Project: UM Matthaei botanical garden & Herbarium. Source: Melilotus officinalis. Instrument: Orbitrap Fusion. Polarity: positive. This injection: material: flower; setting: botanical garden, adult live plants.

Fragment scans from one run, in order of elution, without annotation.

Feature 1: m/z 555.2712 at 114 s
Peak m/z,Abundance
426.1913,66
421.0705,3
333.7753,5
333.7356,5
333.1335,15
315.1229,100
297.1122,18
271.0331,3

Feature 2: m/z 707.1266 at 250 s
Peak m/z,Abundance
399.1071,9
381.0270,41
379.0280,3
378.0251,5
363.0165,100
337.0373,4
287.0005,5
272.9854,5
260.9843,7
234.9902,20

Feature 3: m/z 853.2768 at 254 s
Peak m/z,Abundance
767.5541,3
747.4952,4
545.1617,13
399.1081,100
381.0968,19
355.0812,16
301.8701,3
239.0273,3
187.1482,3
85.0290,8

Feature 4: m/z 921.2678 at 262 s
Peak m/z,Abundance
613.1558,15
467.0979,100
449.0873,25
407.0754,3
129.0550,3
85.0291,6
71.0499,4

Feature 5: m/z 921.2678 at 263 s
Peak m/z,Abundance
613.1569,18
467.0981,100
449.0876,25
407.0784,3
129.0546,4
85.0289,4
71.0498,2

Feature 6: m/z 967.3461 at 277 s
Peak m/z,Abundance
659.2310,3
641.2229,10
513.1752,13
495.1654,100
477.1546,81
459.1447,3
287.0546,2
129.0545,4
85.0290,6
71.0499,4

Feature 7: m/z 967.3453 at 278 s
Peak m/z,Abundance
947.4087,3
641.2207,7
513.1769,12
495.1659,100
477.1551,65
433.1140,3
287.0548,5
129.0545,6
85.0291,5
71.0500,3

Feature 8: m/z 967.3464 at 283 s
Peak m/z,Abundance
747.5389,3
659.2375,4
641.2217,12
513.1765,14
495.1655,100
477.1551,77
459.1461,4
129.0547,5
85.0291,5
71.0500,5

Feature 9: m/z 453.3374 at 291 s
Peak m/z,Abundance
435.3278,100
221.1538,42
205.1590,32
201.1636,43
187.1480,36
175.1478,34
173.1323,32
161.1331,34
159.1172,33
95.0861,36

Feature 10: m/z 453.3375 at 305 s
Peak m/z,Abundance
453.3401,100
435.3280,64
205.1587,19
201.1637,22
187.1482,22
173.1328,19
161.1328,37
159.1165,29
109.1016,19
95.0861,21

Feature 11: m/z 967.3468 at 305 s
Peak m/z,Abundance
659.2354,13
656.8589,3
513.1760,100
495.1666,32
333.7578,6
271.0150,2
85.0290,5
82.9286,3
71.0500,3

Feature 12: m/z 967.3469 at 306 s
Peak m/z,Abundance
747.5031,3
659.2343,14
513.1761,100
495.1656,30
129.0546,2
85.0291,3
71.0500,3

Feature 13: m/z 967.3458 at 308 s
Peak m/z,Abundance
659.2357,17
513.1761,100
495.1660,31
85.0290,4
71.0499,3

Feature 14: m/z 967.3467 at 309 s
Peak m/z,Abundance
746.2279,3
659.2358,14
513.1765,100
495.1654,28
333.7992,2
333.7642,4
85.0291,6

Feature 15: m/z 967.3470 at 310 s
Peak m/z,Abundance
659.2335,17
513.1760,100
495.1660,28
129.0549,2
85.0292,5
71.0500,3

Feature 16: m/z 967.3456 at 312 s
Peak m/z,Abundance
659.2344,17
513.1761,100
495.2348,3
495.1657,33
85.0291,4

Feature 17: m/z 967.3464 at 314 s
Peak m/z,Abundance
747.5302,2
659.2330,15
513.1760,100
495.1653,25
129.0549,3
85.0291,6
71.0500,3

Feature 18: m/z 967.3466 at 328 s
Peak m/z,Abundance
659.2353,18
513.1760,100
495.1651,64
477.1552,6
303.0501,6
129.0551,4
99.9366,3
85.0291,6
71.0499,4

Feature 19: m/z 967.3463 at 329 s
Peak m/z,Abundance
663.6077,4
659.2326,17
647.9552,5
513.1758,100
495.1652,70
477.1598,6
303.0489,5
302.0400,4
191.9113,4
85.0290,7

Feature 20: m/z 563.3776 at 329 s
Peak m/z,Abundance
401.3362,9
369.2243,8
329.1933,19
283.1521,26
269.1735,5
253.1407,74
223.1306,58
207.0992,100
193.1202,11
177.0885,99

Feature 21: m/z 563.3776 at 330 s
Peak m/z,Abundance
329.1919,11
299.1830,4
283.1515,22
268.3044,4
253.1411,63
223.1305,52
207.0990,100
193.2289,4
193.1203,10
177.0884,97

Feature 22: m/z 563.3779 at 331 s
Peak m/z,Abundance
383.1770,8
369.2229,6
329.1926,16
299.1847,6
283.1514,28
253.1406,70
223.1303,60
207.0991,100
193.1183,8
177.0884,100

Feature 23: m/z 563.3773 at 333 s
Peak m/z,Abundance
440.9716,4
369.2243,8
329.1938,13
283.1516,29
253.1409,70
233.0195,4
223.1305,48
207.0991,100
193.1195,18
177.0886,85

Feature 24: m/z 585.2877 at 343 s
Peak m/z,Abundance
585.2870,100
467.2590,6
439.2427,36
438.2393,9
421.2281,7
333.8083,5
333.7724,6
204.1026,7
147.0444,6
85.0291,5

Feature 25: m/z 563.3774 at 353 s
Peak m/z,Abundance
552.1212,5
369.2244,8
348.2304,5
329.1948,8
283.1516,21
253.1411,65
223.1301,50
207.0991,99
193.1201,15
177.0885,100

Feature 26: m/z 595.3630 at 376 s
Peak m/z,Abundance
595.3581,100
577.3546,21
419.3305,60
205.1593,15
201.1645,15
199.1484,16
187.1478,22
175.1483,19
161.1327,18
149.1329,17

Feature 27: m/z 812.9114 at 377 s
Peak m/z,Abundance
456.3562,28
455.3517,14
439.3479,14
438.3450,100
437.3416,46
420.3346,44
419.3309,20
380.3037,17
163.0602,14
141.0184,17

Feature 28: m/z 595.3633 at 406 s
Peak m/z,Abundance
595.3710,100
577.3524,22
437.3424,14
419.3318,48
219.1749,19
205.1588,15
187.1484,29
175.1481,15
173.1323,17
149.1327,19

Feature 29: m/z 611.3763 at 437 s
Peak m/z,Abundance
611.3746,100
579.3495,4
551.3508,3
493.2747,28
465.2839,5
433.2539,21
404.1221,3
347.1808,20
333.9143,10
333.8771,4

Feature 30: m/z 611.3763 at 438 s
Peak m/z,Abundance
611.3746,100
598.2534,3
579.3481,5
493.2747,29
465.2829,5
433.2541,23
347.1806,19
267.3024,2
207.0970,2
54.0652,2

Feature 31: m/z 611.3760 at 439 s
Peak m/z,Abundance
611.3741,100
579.3497,8
554.3274,2
552.1284,2
493.2743,38
465.2809,5
464.1480,2
433.2538,19
347.1804,21
268.7509,2

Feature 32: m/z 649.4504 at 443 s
Peak m/z,Abundance
369.2254,6
299.1836,9
283.1513,5
269.1719,8
253.1408,65
223.1304,100
207.0990,52
193.1198,37
177.0884,92
131.1073,6

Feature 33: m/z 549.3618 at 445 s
Peak m/z,Abundance
283.1514,15
269.1360,12
253.1412,88
239.1257,24
223.1306,50
209.1149,12
207.0993,99
177.0886,100
163.0729,34
135.0805,11

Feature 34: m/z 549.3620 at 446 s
Peak m/z,Abundance
315.1779,13
283.1518,14
269.1359,13
253.1411,88
239.1253,19
223.1305,45
209.1153,12
207.0993,100
177.0885,88
163.0728,32

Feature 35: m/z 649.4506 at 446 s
Peak m/z,Abundance
369.2248,5
299.1830,9
283.1518,5
269.1722,9
253.1409,65
223.1304,100
207.0992,52
193.1199,35
177.0885,93
131.1069,5

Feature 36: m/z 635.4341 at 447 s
Peak m/z,Abundance
255.1571,7
253.1410,43
239.1254,24
223.1305,84
209.1145,8
207.0992,40
193.1201,38
179.1043,36
177.0886,100
163.0727,22

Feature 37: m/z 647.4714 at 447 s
Peak m/z,Abundance
413.2870,18
341.2308,9
325.1985,11
311.2180,6
295.1881,51
253.1416,14
223.1301,54
207.0990,24
193.1199,45
177.0883,100

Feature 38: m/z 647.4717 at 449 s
Peak m/z,Abundance
413.2873,23
341.2296,10
325.1977,15
295.1881,64
265.1759,13
253.1405,12
223.1303,64
207.0992,31
193.1198,58
177.0885,100

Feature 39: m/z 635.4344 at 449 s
Peak m/z,Abundance
253.1409,36
239.1252,20
223.1304,87
209.1149,10
207.0991,42
193.1199,33
179.1042,32
177.0885,100
163.0729,20
131.1071,6

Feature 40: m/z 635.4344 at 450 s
Peak m/z,Abundance
253.1409,35
239.1253,17
223.1304,88
209.1151,9
207.0992,43
193.1200,33
179.1041,31
177.0885,100
163.0728,22
131.1070,5

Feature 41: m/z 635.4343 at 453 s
Peak m/z,Abundance
253.1409,35
239.1254,14
223.1304,86
209.1148,9
207.0992,49
193.1198,35
179.1042,30
177.0885,100
163.0728,26
131.1070,7

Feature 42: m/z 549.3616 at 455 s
Peak m/z,Abundance
283.1524,9
269.1356,18
253.1411,59
239.1252,23
223.1304,45
207.0992,83
193.1195,10
177.0886,100
163.0730,32
135.0808,10

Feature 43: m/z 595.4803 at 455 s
Peak m/z,Abundance
595.4777,29
112.0874,70
89.0605,2
70.0659,100

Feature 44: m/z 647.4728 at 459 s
Peak m/z,Abundance
413.2869,11
367.2458,8
337.2356,15
295.1868,4
269.1719,5
253.1408,20
223.1304,47
207.0995,23
193.1199,47
177.0885,100

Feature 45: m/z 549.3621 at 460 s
Peak m/z,Abundance
269.1363,16
253.1408,72
239.1254,35
223.1304,45
209.1153,14
207.0991,98
179.1042,12
177.0885,100
163.0729,37
135.0806,17

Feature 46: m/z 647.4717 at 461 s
Peak m/z,Abundance
413.2877,9
367.2444,9
337.2352,19
295.1882,5
265.1776,7
253.1411,18
223.1305,44
207.0990,32
193.1201,46
177.0886,100

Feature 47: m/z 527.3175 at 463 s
Peak m/z,Abundance
527.3173,12
497.3065,41
465.2802,40
379.2067,100
349.1960,18
347.1821,4
303.1540,3
263.1227,17

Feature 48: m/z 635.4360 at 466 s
Peak m/z,Abundance
255.1564,7
253.1409,46
239.1255,13
223.1304,74
209.1148,12
207.0991,39
193.1199,29
179.1042,31
177.0885,100
163.0728,23

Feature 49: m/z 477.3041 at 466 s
Peak m/z,Abundance
329.1935,21
301.1619,2
283.1516,38
253.1409,28
223.1304,4
207.0991,100
177.0885,64

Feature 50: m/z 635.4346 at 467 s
Peak m/z,Abundance
253.1409,36
239.1253,22
223.1304,77
209.1148,12
207.0992,40
193.1200,30
179.1042,31
177.0886,100
163.0729,23
131.1069,7

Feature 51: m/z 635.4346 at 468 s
Peak m/z,Abundance
285.1683,8
255.1567,7
253.1412,25
239.1254,36
223.1304,89
207.0992,34
193.1199,30
179.1042,31
177.0886,100
163.0728,19

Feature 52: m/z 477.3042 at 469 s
Peak m/z,Abundance
329.1939,23
327.1583,41
283.1510,44
253.1411,23
223.1309,9
207.0990,100
191.1068,13
177.0887,54
173.0964,11
135.0808,35

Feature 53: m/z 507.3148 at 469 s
Peak m/z,Abundance
369.2258,2
329.1933,16
301.1616,4
283.1516,44
253.1408,52
223.1305,6
207.0991,100
177.0885,64

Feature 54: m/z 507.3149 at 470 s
Peak m/z,Abundance
369.2249,2
329.1936,16
301.1621,5
283.1517,57
253.1409,49
223.1305,8
207.0992,100
177.0885,56

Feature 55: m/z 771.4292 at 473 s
Peak m/z,Abundance
621.3062,29
591.2954,33
589.2764,23
559.2689,21
557.2497,25
545.2496,100
515.2770,15
513.2606,20
191.1068,12
177.0881,15

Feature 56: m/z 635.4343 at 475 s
Peak m/z,Abundance
255.1563,10
253.1410,43
239.1257,22
223.1304,90
209.1151,11
207.0992,43
193.1201,35
179.1042,29
177.0886,100
163.0729,25

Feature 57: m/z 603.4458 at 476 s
Peak m/z,Abundance
413.2874,39
341.2291,4
325.1986,9
311.2191,5
295.1880,58
223.1305,28
207.0992,24
193.1200,39
179.1040,7
177.0886,100

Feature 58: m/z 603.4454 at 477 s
Peak m/z,Abundance
413.2876,32
325.1983,7
295.1881,57
253.1407,4
223.1305,28
207.0991,23
193.1199,37
179.1042,7
177.0886,100
163.0728,4

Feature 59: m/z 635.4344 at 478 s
Peak m/z,Abundance
255.1566,6
253.1409,44
239.1252,16
223.1304,84
209.1147,10
207.0991,44
193.1199,33
179.1041,28
177.0885,100
163.0729,22

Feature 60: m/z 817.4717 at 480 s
Peak m/z,Abundance
637.5965,18
591.2929,11
559.2670,17
329.1931,23
283.1516,50
253.1407,34
235.1330,14
207.0992,100
191.1068,74
177.0885,64

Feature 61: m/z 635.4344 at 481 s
Peak m/z,Abundance
253.1408,35
239.1252,19
223.1304,85
209.1148,11
207.0991,48
193.1199,38
179.1041,32
177.0885,100
163.0729,21
131.1069,6

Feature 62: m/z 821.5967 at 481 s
Peak m/z,Abundance
309.2028,5
267.1563,4
239.1618,18
223.1304,61
209.1510,12
207.0993,5
193.1199,100
177.0886,62
131.1069,6
59.0500,5

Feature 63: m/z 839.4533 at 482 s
Peak m/z,Abundance
839.4540,100
467.2606,11
371.8457,1
244.2429,2
193.1191,2
177.0894,2
160.9893,1
105.9545,1

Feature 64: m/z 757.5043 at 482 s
Peak m/z,Abundance
757.5051,100
747.6410,1
639.4059,7
359.2804,1
185.0770,10
184.0736,60
86.0973,2

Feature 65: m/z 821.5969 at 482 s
Peak m/z,Abundance
309.2035,5
267.1570,3
239.1617,19
223.1304,62
209.1512,11
207.0989,6
193.1199,100
177.0885,61
131.1069,6
59.0500,4

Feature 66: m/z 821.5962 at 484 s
Peak m/z,Abundance
309.2040,5
267.1569,3
239.1617,18
223.1304,66
209.1513,12
207.0990,5
193.1199,100
177.0885,63
131.1069,6
59.0500,4

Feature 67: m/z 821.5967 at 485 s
Peak m/z,Abundance
309.2036,5
267.1572,4
239.1617,18
223.1305,61
209.1513,12
207.0991,7
193.1200,100
177.0886,61
131.1071,6
59.0500,4

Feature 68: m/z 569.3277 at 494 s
Peak m/z,Abundance
569.3272,74
509.3062,10
423.2328,100

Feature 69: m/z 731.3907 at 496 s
Peak m/z,Abundance
591.2937,19
559.2626,24
397.2006,17
283.1517,52
253.1411,17
235.1332,27
207.0991,100
193.1199,52
191.1068,47
177.0886,88

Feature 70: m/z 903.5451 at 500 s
Peak m/z,Abundance
689.3646,17
645.3397,25
329.1933,17
283.1514,34
253.1409,87
223.1306,41
207.0990,100
205.1227,17
191.1068,98
177.0885,100

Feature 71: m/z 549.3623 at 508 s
Peak m/z,Abundance
315.1773,18
283.1501,11
269.1365,17
253.1409,87
239.1250,24
223.1304,52
207.0993,100
193.1191,12
177.0885,98
163.0727,31

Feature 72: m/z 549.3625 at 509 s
Peak m/z,Abundance
315.1776,16
283.1520,12
269.1358,14
253.1408,76
239.1252,20
223.1301,38
207.0992,94
179.1044,10
177.0885,100
163.0728,30

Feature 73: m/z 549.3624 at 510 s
Peak m/z,Abundance
315.1782,14
283.1518,14
269.1362,15
253.1410,80
239.1252,21
223.1304,42
207.0990,100
193.1195,11
177.0885,86
163.0728,33

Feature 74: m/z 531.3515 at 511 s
Peak m/z,Abundance
299.1826,3
269.1724,2
253.1408,35
223.1304,48
207.0992,41
193.1199,24
177.0885,100
131.1072,4
59.0500,3

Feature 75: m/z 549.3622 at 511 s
Peak m/z,Abundance
315.1782,11
283.1509,10
269.1358,19
253.1409,79
239.1249,20
223.1306,41
207.0992,100
179.1039,11
177.0885,96
163.0728,34

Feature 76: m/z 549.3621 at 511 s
Peak m/z,Abundance
315.1775,14
283.1514,12
269.1351,14
253.1409,83
239.1252,24
223.1304,52
207.0992,92
179.1040,12
177.0885,100
163.0729,29

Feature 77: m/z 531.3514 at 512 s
Peak m/z,Abundance
333.9352,2
299.1831,4
253.1408,32
251.1244,2
223.1304,49
207.0990,42
193.1198,23
177.0885,100
131.1067,5
59.0500,3

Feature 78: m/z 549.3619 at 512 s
Peak m/z,Abundance
333.9507,11
315.1776,14
269.1353,15
253.1409,80
239.1250,22
223.1305,43
207.0990,97
193.1195,13
177.0884,100
163.0729,40

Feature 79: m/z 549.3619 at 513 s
Peak m/z,Abundance
315.1771,14
283.1516,13
269.1357,17
253.1410,86
239.1259,25
223.1303,52
207.0990,97
193.1198,12
177.0884,100
163.0726,35

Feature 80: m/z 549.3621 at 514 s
Peak m/z,Abundance
315.1774,14
283.1516,11
269.1359,16
253.1410,88
239.1255,25
223.1304,51
207.0992,100
193.1203,11
177.0885,95
163.0728,42

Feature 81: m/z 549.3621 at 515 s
Peak m/z,Abundance
315.1771,16
283.1522,13
269.1360,17
253.1406,79
239.1259,19
223.1304,52
207.0991,100
179.1044,11
177.0885,95
163.0729,38

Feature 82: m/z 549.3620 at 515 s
Peak m/z,Abundance
333.9573,15
315.1780,12
283.1521,14
269.1364,13
253.1407,75
239.1257,24
223.1301,37
207.0992,94
177.0886,100
163.0728,31

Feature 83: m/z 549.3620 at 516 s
Peak m/z,Abundance
333.9603,14
269.1364,19
253.1408,82
239.1254,32
223.1307,44
209.1151,12
207.0992,100
193.1194,13
177.0885,94
163.0728,30

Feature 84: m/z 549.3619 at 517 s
Peak m/z,Abundance
333.9304,18
283.1510,13
269.1366,20
253.1409,73
239.1254,22
223.1307,47
207.0992,91
179.1043,14
177.0885,100
163.0725,26

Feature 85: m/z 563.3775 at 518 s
Peak m/z,Abundance
369.2250,5
333.9547,5
329.1930,21
299.1822,5
283.1523,26
253.1407,74
223.1304,53
207.0991,100
193.1199,12
177.0885,99

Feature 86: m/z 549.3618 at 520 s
Peak m/z,Abundance
333.9359,33
269.1343,20
253.1410,84
239.1256,27
223.1302,43
207.0988,100
193.1205,11
179.1042,15
177.0883,84
163.0730,46

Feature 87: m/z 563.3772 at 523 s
Peak m/z,Abundance
369.2294,4
333.8950,12
329.1917,16
299.1815,7
283.1516,23
253.1408,70
223.1304,45
207.0991,90
193.1195,13
177.0885,100
